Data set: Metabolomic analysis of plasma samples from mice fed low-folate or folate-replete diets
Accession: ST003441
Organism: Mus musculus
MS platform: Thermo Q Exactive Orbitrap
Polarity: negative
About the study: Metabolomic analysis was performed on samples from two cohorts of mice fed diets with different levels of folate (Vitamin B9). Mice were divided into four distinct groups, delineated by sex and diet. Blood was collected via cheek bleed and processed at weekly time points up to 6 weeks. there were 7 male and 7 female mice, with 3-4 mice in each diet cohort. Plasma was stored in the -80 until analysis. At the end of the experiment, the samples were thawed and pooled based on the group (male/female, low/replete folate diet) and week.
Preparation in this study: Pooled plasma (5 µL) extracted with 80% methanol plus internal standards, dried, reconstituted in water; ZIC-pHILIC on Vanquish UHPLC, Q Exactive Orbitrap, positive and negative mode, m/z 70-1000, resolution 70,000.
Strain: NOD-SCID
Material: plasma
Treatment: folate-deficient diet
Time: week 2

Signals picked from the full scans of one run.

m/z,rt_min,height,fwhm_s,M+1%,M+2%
94.981,0.61,3.3e6,18,-,-
172.958,0.65,5.6e5,28,-,-
94.981,0.85,3.3e6,12,-,-
172.958,0.85,5.9e5,18,-,-
94.981,1.03,3.3e6,11,-,-
172.958,1.11,6.3e5,13,-,-
172.958,1.33,6.4e5,17,-,-
94.981,1.39,3.4e6,24,-,-
465.306,1.51,2.2e6,10,30,-
278.226,1.53,1.2e6,8,39,-
484.307,1.53,1.1e6,10,26,-
654.306,1.55,1.7e6,9,31,-
627.503,1.55,1.6e6,12,48,18
945.363,1.55,1.2e6,8,64,22
745.508,1.55,5.2e5,14,-,-
857.526,1.57,2.4e6,22,48,-
557.460,1.57,1.5e6,12,36,-
312.292,1.57,1.4e6,13,21,-
559.476,1.57,9.6e5,14,41,-
883.541,1.57,9.4e5,20,-,-
555.444,1.57,7.7e5,17,39,-
736.524,1.57,5.6e5,12,47,-
282.281,1.57,5.5e5,8,-,-
840.547,1.59,7.5e5,15,56,-
866.563,1.61,5.9e6,16,52,-
892.578,1.61,8.1e5,15,48,-
429.375,1.61,5.0e5,15,-,-
337.312,1.61,4.9e5,14,-,-
885.557,1.63,9.3e6,28,54,22
842.563,1.63,7.8e6,17,49,-
844.577,1.63,4.1e6,22,45,-
895.596,1.63,7.6e5,20,62,21
355.265,1.63,7.5e5,15,35,-
284.260,1.63,5.9e5,12,-,-
884.544,1.63,5.2e5,13,-,-
818.561,1.65,1.4e7,21,47,-
329.249,1.65,3.4e6,16,-,-
870.594,1.65,2.8e6,29,56,-
339.201,1.65,8.0e5,15,-,-
281.236,1.65,7.4e5,16,-,-
861.557,1.65,5.5e5,28,52,-
283.265,1.67,3.3e7,17,21,-
327.234,1.67,2.7e7,14,23,-
309.281,1.67,5.3e6,17,20,-
846.594,1.67,5.0e6,43,49,19
307.265,1.67,2.6e6,17,22,9
265.148,1.67,1.4e6,11,-,-
281.233,1.67,1.2e6,17,-,-
816.545,1.67,7.2e5,16,49,-
295.265,1.67,7.1e5,15,-,-
90.954,1.67,6.8e5,20,-,-
123.902,1.67,5.7e5,156,-,-
473.365,1.67,5.1e5,17,-,-
357.281,1.67,5.1e5,9,-,-
671.469,1.67,4.9e5,21,-,-
303.234,1.68,2.3e7,14,21,2
305.249,1.68,7.9e6,15,20,3
820.575,1.68,5.1e6,39,43,13
298.944,1.68,2.5e6,7,-,-
325.185,1.68,2.1e6,18,21,-
331.265,1.68,1.4e6,15,26,-
269.249,1.68,1.2e6,18,22,-
894.593,1.68,1.2e6,26,-,-
279.246,1.68,8.7e5,9,-,-
281.262,1.68,8.4e5,9,-,-
311.296,1.68,7.6e5,17,-,-
762.514,1.68,6.1e5,14,-,-
374.246,1.70,1.4e7,16,22,2
311.169,1.70,2.2e6,15,18,-
297.154,1.70,1.0e6,13,-,-
330.253,1.70,8.9e5,14,-,-
278.249,1.70,7.2e5,19,-,-
507.274,1.70,5.4e5,17,-,-
255.233,1.72,2.2e8,15,18,1
281.249,1.72,1.8e8,16,20,2
279.234,1.72,1.8e8,15,19,-
277.218,1.72,2.7e7,14,17,5
280.265,1.72,3.2e6,21,-,-
301.218,1.72,3.0e6,13,21,-
267.233,1.72,2.2e6,14,22,-
697.485,1.72,7.7e5,16,-,-
447.135,1.72,5.4e5,15,-,-
253.218,1.74,9.4e7,13,16,1
344.155,1.74,4.6e6,9,17,-
297.244,1.74,2.2e6,14,23,-
295.229,1.74,1.3e6,14,21,-
872.607,1.74,8.6e5,44,-,-
699.500,1.74,5.6e5,22,-,-
239.060,1.74,5.4e5,13,-,-
227.202,1.76,3.1e7,11,16,2
225.187,1.76,6.6e6,10,15,-
241.218,1.76,1.9e6,11,16,-
251.202,1.76,1.7e6,10,18,-
255.247,1.76,1.6e6,13,-,-
299.260,1.76,1.5e6,15,22,-
249.186,1.76,9.5e5,10,-,-
221.155,1.76,7.8e5,11,-,-
255.251,1.76,6.4e5,11,-,-
239.202,1.76,5.4e5,11,-,-
237.187,1.78,4.5e6,10,16,-
223.171,1.78,3.7e6,10,16,-
291.070,1.78,1.6e6,9,19,-
291.037,1.78,8.0e5,10,-,-
319.229,1.78,5.3e5,14,-,-
367.287,1.78,5.0e5,14,-,-
199.171,1.80,5.3e6,9,13,-
237.150,1.80,4.7e6,10,14,-
94.981,1.80,3.6e6,9,-,-
271.228,1.80,2.9e6,13,18,-
241.182,1.80,2.0e6,11,15,-
235.171,1.80,1.6e6,11,21,-
239.166,1.80,1.5e6,9,-,-
269.213,1.80,1.3e6,13,25,-
438.272,1.80,1.0e6,24,-,-
248.081,1.80,7.0e5,13,-,-
213.186,1.80,6.1e5,9,-,-
291.125,1.82,2.2e6,14,37,-
524.279,1.82,1.9e6,20,-,-
584.359,1.84,1.5e7,26,32,7
628.329,1.84,4.9e6,23,33,12
385.224,1.84,1.8e6,13,27,-
480.311,1.84,1.8e6,22,27,-
197.155,1.84,1.1e6,10,14,-
195.139,1.84,1.0e6,9,-,-
481.237,1.84,9.0e5,21,-,-
193.091,1.84,6.2e5,7,-,-
458.240,1.84,5.0e5,22,-,-
582.344,1.86,1.6e7,25,31,-
604.327,1.86,9.6e6,22,32,-
433.237,1.86,7.1e6,23,24,-
606.344,1.86,3.1e6,22,32,14
500.279,1.86,2.3e6,20,-,-
459.253,1.86,2.3e6,21,-,-
185.155,1.86,1.7e6,10,16,-
463.284,1.86,9.5e5,25,-,-
542.327,1.86,6.3e5,22,39,-
602.312,1.86,5.8e5,21,39,-
251.166,1.86,5.5e5,10,-,-
520.342,1.86,5.4e5,26,36,-
215.166,1.86,5.3e5,11,-,-
483.253,1.86,5.0e5,20,-,-
437.269,1.88,3.5e6,25,-,-
460.259,1.88,1.2e6,21,-,-
193.124,1.88,1.0e6,9,12,-
213.150,1.88,8.8e5,10,-,-
525.283,1.88,5.7e5,18,-,-
556.328,1.90,4.1e7,23,28,5
580.328,1.90,2.9e7,23,30,-
409.237,1.90,1.0e7,23,20,-
476.279,1.90,2.3e6,20,25,-
457.237,1.90,1.6e6,22,-,-
518.326,1.90,1.4e6,22,27,-
619.292,1.90,8.0e5,17,48,-
243.197,1.90,7.6e5,11,-,-
183.139,1.90,7.3e5,9,17,-
522.358,1.90,5.7e5,26,-,-
250.146,1.90,5.3e5,10,-,-
435.253,1.91,5.8e6,25,24,-
452.279,1.91,2.0e6,18,27,-
494.326,1.91,1.8e6,22,29,-
554.313,1.91,1.3e6,20,36,-
226.145,1.91,1.1e6,8,14,-
461.268,1.91,1.0e6,25,-,-
253.145,1.91,8.4e5,13,-,-
152.996,1.91,7.0e5,24,-,-
501.283,1.91,6.6e5,18,-,-
187.134,1.91,5.4e5,14,-,-
157.124,1.93,2.2e7,8,9,-
169.124,1.93,2.8e6,9,11,-
165.041,1.93,1.6e6,9,-,-
209.095,1.93,1.4e6,7,-,-
359.191,1.93,1.3e6,10,19,-
478.296,1.93,8.1e5,21,-,-
185.119,1.93,5.4e5,9,-,-
171.139,1.95,1.4e7,13,11,-
307.065,1.95,7.6e5,14,-,-
270.208,1.95,6.4e5,10,-,-
167.108,1.97,1.5e6,8,15,-
464.278,1.97,7.5e5,24,-,-
165.092,1.99,4.4e6,7,10,-
222.114,1.99,7.5e5,7,-,-
221.082,1.99,6.9e5,8,-,-
498.290,1.99,5.0e5,13,25,-
143.108,2.01,1.7e7,7,10,-
187.089,2.01,5.7e5,12,26,-
155.108,2.03,1.5e6,8,7,-
375.186,2.05,1.0e6,10,21,-
200.130,2.07,1.8e6,8,10,-
242.177,2.09,2.9e7,7,14,1
198.114,2.09,3.5e6,7,12,-
213.093,2.09,5.1e5,7,-,-
129.092,2.13,2.0e7,6,8,-
141.092,2.13,8.8e5,10,-,-
391.286,2.13,6.6e5,10,27,-
171.103,2.14,1.1e6,8,12,53
187.008,2.14,1.0e6,8,-,-
514.285,2.14,9.1e5,9,37,-
159.103,2.14,6.4e5,13,-,-
186.114,2.14,6.1e5,6,-,-
285.208,2.14,5.0e5,7,-,-
228.161,2.16,3.0e6,5,14,-
237.125,2.16,1.6e6,9,13,-
378.243,2.16,1.1e6,8,20,-
283.192,2.16,7.9e5,6,17,-
246.114,2.16,5.1e5,6,-,-
115.077,2.18,1.6e7,7,7,-
300.182,2.18,7.4e6,5,15,2
172.098,2.18,7.0e6,5,9,-
309.102,2.18,3.2e6,5,13,-
407.281,2.18,2.7e6,6,26,-
257.176,2.18,1.9e6,6,16,-
242.140,2.18,1.8e6,5,12,-
214.145,2.18,1.1e6,5,-,-
281.176,2.18,9.0e5,5,-,-
255.161,2.18,7.2e5,6,-,-
267.124,2.18,6.3e5,3,-,-
153.020,2.18,6.1e5,9,-,-
256.156,2.18,6.1e5,6,-,-
443.157,2.18,6.0e5,5,-,-
321.139,2.18,5.6e5,5,-,-
269.176,2.18,5.2e5,5,-,-
129.056,2.20,1.5e7,16,7,-
216.088,2.20,9.2e6,8,11,1
170.046,2.20,4.1e6,7,8,-
128.036,2.20,2.8e6,8,5,-
825.740,2.20,6.9e5,8,136,-
236.093,2.20,6.0e5,9,12,-
241.145,2.20,5.6e5,6,-,-
206.083,2.26,1.7e6,20,11,-
172.991,2.34,1.1e6,5,-,-
222.027,2.44,1.8e6,29,-,-
172.992,2.46,2.3e7,11,6,4
91.022,2.55,1.7e6,14,3,3
131.072,2.59,8.7e5,25,8,-
192.067,2.67,3.0e6,31,-,-
158.083,2.69,5.0e5,34,9,-
202.073,2.79,1.2e6,33,10,-
156.031,2.79,6.3e5,33,8,-
115.040,2.81,3.3e6,17,6,-
94.981,2.93,3.6e6,80,-,-
101.061,2.93,1.3e6,24,-,-
178.051,2.93,1.0e6,9,-,-
279.996,2.97,5.1e5,11,11,10
125.036,3.01,6.3e5,15,7,8
178.051,3.03,1.3e6,11,11,-
190.055,3.05,1.2e6,21,9,5
166.055,3.07,3.0e6,78,-,-
217.018,3.07,6.7e5,11,9,6
121.030,3.09,3.7e6,14,7,-
245.094,3.16,8.3e5,18,13,-
203.998,3.18,5.7e5,11,6,6
117.056,3.24,2.8e6,18,5,-
166.055,3.36,2.7e6,5,-,-
166.055,3.42,2.8e6,7,-,-
202.052,3.44,1.4e6,14,12,-
94.981,3.46,3.6e6,5,-,-
124.992,3.46,1.6e6,11,2,5
166.055,3.54,2.9e6,6,-,-
87.045,3.62,1.0e6,22,4,-
166.055,3.64,2.9e6,8,-,-
279.996,3.92,3.1e6,13,8,8
111.020,3.92,5.5e5,14,5,-
94.981,3.98,4.0e6,7,-,-
204.067,4.02,3.1e6,17,12,-
166.055,4.06,3.1e6,24,-,-
212.003,4.08,3.3e7,14,9,4
94.981,4.10,4.0e6,23,-,-
179.035,4.16,1.9e6,17,10,-
103.040,4.18,4.3e6,7,-,-
166.055,4.22,3.1e6,8,-,-
222.078,4.22,6.9e5,24,-,-
103.040,4.26,5.2e6,5,4,-
146.909,4.28,8.1e5,17,-,-
91.022,4.29,5.6e5,147,-,-
87.009,4.31,3.5e6,5,-,-
94.981,4.41,3.9e6,15,-,-
166.055,4.41,3.0e6,13,-,-
87.009,4.43,7.1e6,12,3,1
128.036,4.47,1.7e6,11,-,-
128.036,4.61,2.9e6,8,5,1
112.052,4.63,7.5e5,7,-,-
174.078,4.63,5.5e5,25,8,-
94.981,4.65,4.1e6,15,-,-
218.104,4.67,1.4e6,30,10,-
112.052,4.69,8.1e5,10,5,-
164.072,4.71,7.1e5,5,-,-
174.099,4.75,5.0e5,5,-,-
166.018,4.83,5.8e5,5,-,-
181.051,4.91,6.6e5,5,-,-
147.046,4.93,5.5e5,7,-,-
164.072,4.99,1.6e7,9,10,-
111.020,4.99,1.6e6,19,5,-
243.063,4.99,1.0e6,18,9,-
408.142,5.03,1.0e6,15,19,3
147.046,5.03,8.0e5,13,8,-
173.096,5.03,5.2e5,19,-,-
174.099,5.05,6.9e6,15,-,-
166.018,5.07,6.1e6,15,4,4
245.078,5.11,5.2e5,18,-,-
181.051,5.13,4.3e6,13,10,-
94.981,5.20,4.0e6,25,-,-
196.029,5.22,1.8e6,19,6,5
166.055,5.28,3.2e6,49,-,-
172.958,5.30,7.3e5,13,-,-
91.040,5.34,7.8e5,14,4,-
103.040,5.36,3.1e6,21,5,1
172.958,5.36,7.9e5,6,-,-
166.055,5.40,3.3e6,8,-,-
89.025,5.42,1.1e6,15,-,-
89.025,5.56,3.9e7,4,-,-
94.981,5.56,4.1e6,30,-,-
139.007,5.56,5.0e5,48,-,-
160.062,5.58,5.5e5,21,6,-
170.997,5.58,5.4e5,154,-,-
89.020,5.62,5.5e5,22,-,-
166.055,5.64,3.5e6,31,-,-
131.091,5.64,1.7e6,12,-,-
348.954,5.64,7.4e5,20,-,-
89.025,5.70,2.9e8,5,-,-
130.088,5.70,3.2e7,17,7,-
270.976,5.70,6.5e6,20,-,-
137.105,5.70,4.9e6,19,-,-
269.979,5.70,1.7e6,17,-,-
287.990,5.71,7.4e5,18,-,-
89.046,5.73,1.1e6,12,-,-
192.998,5.73,9.3e5,20,-,-
89.003,5.75,1.2e6,9,-,-
271.975,5.75,7.5e5,17,-,-
89.015,5.75,5.6e5,10,-,-
187.042,5.77,1.2e8,16,7,1
186.046,5.77,3.0e7,16,5,27
288.987,5.77,2.8e6,18,-,-
115.021,5.77,1.5e6,17,-,-
89.029,5.77,7.0e5,18,-,-
366.964,5.77,5.6e5,17,24,-
221.013,5.79,1.9e6,17,7,-
89.025,5.81,3.8e8,10,0,1
87.009,5.81,1.1e6,18,-,-
90.028,5.85,1.2e7,12,2,1
89.002,5.85,1.3e6,17,-,-
89.025,5.89,2.8e8,7,0,-
187.047,5.89,1.0e6,14,-,-
201.058,5.89,8.0e5,17,8,-
103.040,5.91,2.4e6,15,5,-
135.032,6.00,5.8e5,5,-,-
89.025,6.04,4.2e7,6,-,-
89.025,6.10,2.1e7,5,-,-
123.902,6.12,5.7e5,105,-,-
152.003,6.12,4.9e5,16,-,-
130.088,6.14,1.8e7,18,7,-
137.105,6.16,4.9e6,15,-,-
135.032,6.16,2.3e6,16,6,-
90.028,6.16,5.8e5,13,-,-
267.074,6.20,1.1e7,19,11,1
131.091,6.24,9.6e5,7,-,-
89.025,6.26,1.1e7,5,-,-
196.073,6.26,1.2e6,15,8,-
155.010,6.30,1.6e6,6,-,-
154.058,6.30,1.2e6,6,-,-
132.868,6.30,7.4e5,12,-,-
128.036,6.32,1.7e7,7,-,-
148.044,6.34,4.0e6,7,-,-
119.035,6.34,7.9e5,13,-,-
155.010,6.35,2.0e6,10,7,-
89.025,6.37,7.6e6,13,-,-
111.020,6.37,1.8e6,13,5,-
149.046,6.37,8.3e5,15,6,-
128.036,6.39,2.0e7,9,5,1
134.049,6.39,6.0e5,12,-,-
203.083,6.41,3.3e7,16,13,-
154.058,6.41,1.7e6,12,-,-
129.039,6.41,1.1e6,16,-,-
116.051,6.41,9.2e5,16,9,-
170.997,6.41,5.9e5,134,-,-
354.108,6.41,5.2e5,14,19,-
429.156,6.43,1.3e6,15,21,4
139.052,6.43,6.6e5,14,8,4
377.049,6.45,2.2e6,19,16,6
302.001,6.45,1.0e6,20,-,-
225.065,6.45,8.8e5,25,-,-
414.171,6.45,7.9e5,18,20,-
132.868,6.45,7.3e5,15,-,-
408.091,6.45,6.7e5,20,-,-
140.987,6.45,4.9e5,12,-,-
89.025,6.59,4.9e6,20,-,-
495.120,6.59,5.3e5,21,21,-
91.022,6.61,5.4e5,14,-,-
172.958,6.63,1.0e6,20,-,-
163.062,6.65,1.6e6,4,-,-
187.073,6.65,1.5e6,14,8,-
166.055,6.67,3.2e6,11,-,-
139.007,6.67,5.9e5,82,-,-
242.079,6.71,5.2e5,14,10,-
130.088,6.75,1.1e6,9,-,-
163.062,6.79,2.4e7,7,7,-
146.046,6.80,1.0e6,15,6,-
327.131,6.82,1.9e6,13,15,3
223.029,6.82,6.8e5,21,6,29
101.025,6.82,5.0e5,15,-,-
124.992,6.84,2.9e7,13,2,5
